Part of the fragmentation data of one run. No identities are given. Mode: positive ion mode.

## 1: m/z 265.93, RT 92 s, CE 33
1. [88.94, 4%]
2. [132.04, 39%]
3. [134.12, 4%]
4. [135.08, 43%]
5. [150.03, 3%]
6. [161.02, 4%]
7. [175.98, 64%]
8. [187.20, 9%]
9. [188.13, 7%]
10. [189.24, 6%]
11. [189.93, 63%]
12. [205.39, 4%]
13. [208.45, 4%]
14. [214.99, 4%]
15. [219.47, 8%]
16. [220.16, 12%]
17. [229.39, 5%]
18. [230.12, 4%]
19. [233.19, 14%]
20. [234.02, 100%]
21. [237.09, 4%]
22. [247.13, 22%]
23. [248.13, 12%]
24. [249.17, 20%]
25. [250.84, 18%]
26. [252.15, 33%]
27. [256.13, 6%]
28. [257.35, 17%]

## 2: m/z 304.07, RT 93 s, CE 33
1. [111.12, 2%]
2. [132.10, 1%]
3. [135.09, 1%]
4. [172.10, 1%]
5. [199.18, 26%]
6. [213.84, 1%]
7. [215.10, 1%]
8. [269.09, 1%]
9. [271.03, 1%]
10. [271.90, 1%]
11. [285.41, 5%]
12. [286.40, 39%]
13. [287.02, 100%]

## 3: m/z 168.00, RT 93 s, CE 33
1. [151.00, 100%]

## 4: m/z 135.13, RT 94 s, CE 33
1. [88.08, 2%]
2. [88.89, 100%]
3. [135.03, 6%]

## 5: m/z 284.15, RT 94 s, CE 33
1. [151.95, 100%]
2. [265.20, 2%]
3. [266.26, 1%]
4. [267.04, 2%]

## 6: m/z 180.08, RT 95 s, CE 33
1. [98.05, 1%]
2. [123.04, 2%]
3. [132.00, 7%]
4. [133.03, 25%]
5. [133.99, 24%]
6. [135.05, 6%]
7. [136.02, 1%]
8. [137.17, 1%]
9. [146.95, 3%]
10. [148.00, 7%]
11. [150.97, 2%]
12. [152.00, 1%]
13. [161.04, 5%]
14. [162.14, 13%]
15. [162.96, 100%]
16. [180.21, 1%]

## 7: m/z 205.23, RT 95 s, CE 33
1. [86.85, 1%]
2. [109.05, 2%]
3. [121.17, 1%]
4. [131.95, 1%]
5. [149.03, 13%]
6. [159.09, 1%]
7. [160.12, 1%]
8. [169.15, 11%]
9. [169.94, 25%]
10. [173.99, 4%]
11. [176.07, 1%]
12. [185.96, 39%]
13. [187.07, 100%]
14. [187.97, 8%]

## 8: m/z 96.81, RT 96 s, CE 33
1. [95.92, 100%]
2. [96.98, 63%]

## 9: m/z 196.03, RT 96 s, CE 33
1. [136.00, 1%]
2. [150.12, 1%]
3. [163.19, 21%]
4. [163.81, 100%]
5. [166.97, 1%]
6. [177.06, 5%]
7. [178.05, 6%]
8. [179.00, 5%]
9. [181.72, 6%]

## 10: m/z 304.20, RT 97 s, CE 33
1. [109.97, 1%]
2. [111.04, 2%]
3. [198.99, 20%]
4. [271.24, 1%]
5. [285.23, 19%]
6. [286.24, 22%]
7. [286.85, 100%]

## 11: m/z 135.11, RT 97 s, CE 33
1. [89.00, 100%]
2. [106.92, 1%]
3. [135.12, 10%]

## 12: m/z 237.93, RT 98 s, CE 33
1. [71.88, 30%]
2. [83.93, 3%]
3. [86.06, 1%]
4. [129.03, 3%]
5. [130.04, 6%]
6. [146.23, 1%]
7. [147.04, 18%]
8. [163.05, 2%]
9. [185.03, 45%]
10. [186.20, 6%]
11. [201.21, 2%]
12. [205.08, 1%]
13. [209.27, 1%]
14. [213.09, 100%]
15. [214.29, 10%]
16. [219.25, 3%]
17. [220.19, 4%]
18. [221.12, 4%]
19. [226.21, 4%]
20. [228.90, 6%]

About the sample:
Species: Nicotiana tabacum
Strain: White Burley
Material: leaf
Method: LC-MS positive ion mode, Thermo LTQ
Title: M-CMV infected Nicotiana tabacum
